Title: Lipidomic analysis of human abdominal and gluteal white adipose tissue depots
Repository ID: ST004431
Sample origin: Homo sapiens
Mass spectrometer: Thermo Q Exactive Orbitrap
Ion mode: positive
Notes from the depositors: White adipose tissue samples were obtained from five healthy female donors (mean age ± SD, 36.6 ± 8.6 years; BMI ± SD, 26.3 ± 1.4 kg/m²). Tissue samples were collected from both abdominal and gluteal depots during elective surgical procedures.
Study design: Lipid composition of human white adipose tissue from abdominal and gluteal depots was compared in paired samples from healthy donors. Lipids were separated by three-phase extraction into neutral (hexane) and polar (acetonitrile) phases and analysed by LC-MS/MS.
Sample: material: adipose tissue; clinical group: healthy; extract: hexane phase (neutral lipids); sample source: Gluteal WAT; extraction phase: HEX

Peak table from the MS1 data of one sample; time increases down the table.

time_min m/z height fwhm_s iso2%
17.33 931.6215 3.6e5 27 -
17.33 617.5633 3.3e5 11 -
17.38 465.3943 1.4e6 21 -
17.38 495.4421 8.7e5 13 -
17.38 880.6280 5.6e5 32 -
17.38 782.6855 5.3e5 16 -
17.38 773.6657 5.0e5 21 -
17.38 853.6060 3.2e5 27 -
17.42 880.7379 1.3e6 11 -
17.42 545.4574 9.6e5 18 -
17.42 601.5201 4.9e5 40 -
17.42 816.5816 4.2e5 21 -
17.42 999.6092 3.0e5 24 -
17.42 283.1906 1.6e5 65 -
17.46 800.6780 1.3e6 16 -
17.46 439.3788 1.1e6 24 -
17.46 764.7345 9.5e5 26 -
17.46 733.5750 9.4e5 13 -
17.46 312.3628 6.2e5 515 -
17.46 523.4723 6.1e5 24 -
17.46 935.7659 4.6e5 16 -
17.46 827.5907 4.2e5 29 -
17.46 599.5036 3.6e5 18 -
17.46 1025.6229 3.3e5 13 -
17.46 396.3672 3.1e5 136 -
17.51 889.6502 1.4e6 21 -
17.51 491.4102 1.2e6 24 -
17.51 816.8110 7.8e5 31 -
17.51 749.5633 4.1e5 16 -
17.51 879.6218 3.6e5 24 -
17.51 957.6385 3.1e5 21 -
17.51 285.2425 1.8e5 26 -
17.55 575.5044 7.0e5 40 -
17.55 852.7642 5.6e5 53 55
17.55 937.7776 3.8e5 16 -
17.55 938.7822 3.7e5 21 -
17.60 909.7499 1.3e6 16 -
17.60 915.6672 1.2e6 18 -
17.60 968.7729 9.2e5 18 -
17.60 858.7183 7.7e5 42 -
17.60 799.6835 6.6e5 18 -
17.60 906.6414 4.1e5 34 -
17.60 636.6666 3.0e5 18 -
17.60 905.6414 2.9e5 24 -
17.60 1051.6422 2.9e5 24 -
17.60 936.7703 2.9e5 18 -
17.60 518.4299 2.6e5 13 -
17.60 674.4096 2.0e5 50 -
17.64 842.8319 6.3e5 24 -
17.64 825.6977 5.6e5 26 -
17.64 578.5227 4.5e5 34 -
17.64 983.6536 3.4e5 21 -
17.64 571.4726 3.1e5 16 -
17.64 354.2852 2.9e5 217 -
17.64 905.7542 2.0e5 13 -
17.64 710.6317 1.9e5 29 -
17.64 665.4609 1.7e5 16 -
17.68 842.7910 1.1e6 29 -
17.68 447.2789 3.6e5 155 -
17.68 854.7781 2.5e5 13 -
17.68 625.2370 2.2e5 36 -
17.68 331.0022 2.2e5 39 -
17.68 304.1546 1.7e5 18 -
17.73 1128.3141 8.6e5 10 95
17.73 842.6156 7.8e5 26 -
17.73 942.6857 7.5e5 21 -
17.73 474.3070 4.0e5 314 -
17.73 729.5218 2.6e5 13 -
17.73 365.1056 2.5e5 36 -
17.73 850.7444 1.5e5 29 -
17.77 868.8280 1.4e6 34 -
17.77 418.2441 1.2e6 326 -
17.77 913.7675 1.0e6 26 -
17.77 868.8093 9.8e5 18 -
17.77 932.6547 5.5e5 26 -
17.77 774.7313 5.1e5 13 -
17.77 852.7158 4.0e5 13 -
17.77 646.3805 3.3e5 303 -
17.77 453.3258 2.6e5 225 -
17.77 887.6486 2.3e5 10 -
17.77 699.5941 2.0e5 21 -
17.81 845.6629 1.2e6 13 -
17.81 939.6846 4.3e5 47 -
17.81 886.6973 1.8e5 18 -
17.81 417.3007 1.7e5 26 -
17.81 610.5402 1.7e5 26 -
17.86 895.8509 7.5e5 26 -
17.86 942.7569 7.2e5 13 -
17.86 878.7352 3.0e5 47 -
17.86 507.4415 3.0e5 18 -
17.86 626.5372 2.4e5 21 -
17.86 533.4573 2.2e5 13 -
17.86 903.8153 2.1e5 21 -
17.86 252.1888 2.0e5 24 -
17.86 336.3108 1.9e5 18 -
17.90 967.6983 9.3e5 26 -
17.90 951.7957 3.6e5 18 -
17.90 957.6700 3.1e5 21 -
17.90 288.9221 2.0e5 18 -
17.90 532.4407 1.6e5 39 -
17.90 488.8731 1.6e5 18 -
17.90 267.1722 1.3e5 21 -
17.94 949.7256 1.4e6 21 -
17.94 946.8400 1.2e6 29 -
17.94 851.6550 9.2e5 23 -
17.94 799.6248 8.5e5 26 -
17.94 603.5348 7.4e5 23 -
17.94 773.6055 7.0e5 18 -
17.94 273.1676 4.2e5 270 -
17.94 965.7009 4.0e5 18 -
17.94 804.7860 2.8e5 18 -
17.94 251.2008 2.6e5 538 -
17.94 935.8475 2.6e5 10 -
17.94 328.0815 2.1e5 21 -
17.94 277.1285 1.9e5 31 -
17.94 379.9170 1.9e5 16 -
17.94 259.1325 1.6e5 21 -
17.99 825.6386 1.4e6 18 23
17.99 939.7406 7.4e5 21 -
17.99 958.6760 3.2e5 29 -
17.99 830.6431 2.3e5 10 -
17.99 685.4905 1.6e5 18 -
17.99 293.1959 1.5e5 21 -
18.03 776.7518 8.6e5 13 -
18.03 750.6611 5.7e5 16 -
18.03 885.6935 4.7e5 21 -
18.03 384.2077 1.9e5 44 -
18.03 823.7567 1.8e5 13 -
18.03 772.2770 1.7e5 16 -
18.03 634.8768 1.7e5 26 -
18.03 343.1318 1.6e5 18 -
18.07 941.6924 1.1e6 23 30
18.07 452.3226 7.3e5 526 -
18.07 902.8170 4.0e5 87 -
18.07 975.7414 3.1e5 13 -
18.07 327.3819 2.6e5 506 -
18.07 647.4575 2.5e5 31 -
18.07 759.2209 1.7e5 13 -
18.07 489.3979 1.4e5 26 -
18.12 859.7212 9.1e5 13 -
18.12 877.6688 6.6e5 13 -
18.12 913.7240 5.8e5 16 -
18.12 953.7443 4.3e5 18 -
18.12 650.6827 3.5e5 10 -
18.12 877.7228 3.4e5 21 -
18.12 350.3265 1.8e5 21 -
18.16 950.7920 7.0e5 29 -
18.20 887.7105 1.1e6 18 -
18.20 802.7663 8.9e5 26 -
18.20 968.7759 4.7e5 10 -
18.20 849.7740 4.6e5 44 -
18.25 893.6714 7.7e5 8 -
18.25 875.7901 5.8e5 13 -
18.25 933.7776 4.5e5 16 -
18.29 1070.3523 1.2e6 13 -
18.29 820.6492 1.2e6 21 -
18.29 867.7878 1.1e6 29 -
18.29 882.6438 6.5e5 10 -
18.29 488.4826 4.9e5 16 -
18.33 775.6854 7.2e5 10 -
18.42 819.6237 1.4e6 23 -
18.46 802.6996 1.4e6 18 -
18.46 844.8712 1.1e6 29 -
18.46 577.5185 1.1e6 21 -
18.51 269.2115 3.9e5 964 -
18.55 867.6697 1.5e6 31 -
18.60 523.4719 1.1e6 13 -
18.64 871.6445 1.3e6 37 -
18.68 849.7564 6.0e5 18 -
18.73 901.7806 9.7e5 13 -
18.77 879.7443 1.4e6 21 -
18.77 900.7134 1.1e6 23 -
18.77 571.4722 7.5e5 18 -
18.81 951.7380 1.2e6 21 -
18.81 368.4255 5.4e5 34 -
18.86 284.3314 4.0e5 26 -
18.86 305.3036 3.9e5 34 -
18.86 424.3642 3.8e5 26 -
18.90 806.8029 1.2e6 16 -
18.90 304.3003 1.1e6 760 -
18.90 752.6749 8.4e5 18 -
18.90 597.4876 7.0e5 18 -
18.94 874.6965 7.0e5 10 -
18.94 828.6564 6.2e5 26 -
18.94 369.1256 2.8e5 23 -
19.03 535.4731 1.3e6 18 -
19.03 507.4419 7.9e5 21 -
19.03 313.1437 5.2e5 13 -
19.07 853.6679 1.5e6 18 -
19.07 827.6570 1.1e6 21 -
19.12 879.6857 1.4e6 16 -
19.12 858.8414 1.3e6 23 -
19.12 446.2756 1.2e6 523 -
19.12 395.3640 8.7e5 279 -
19.12 946.8390 8.3e5 18 -
19.12 640.4638 6.6e5 44 -
19.12 392.2882 6.5e5 42 -
19.12 561.4881 5.8e5 26 -
19.12 327.0784 4.5e5 26 -
19.12 684.4902 4.4e5 13 -
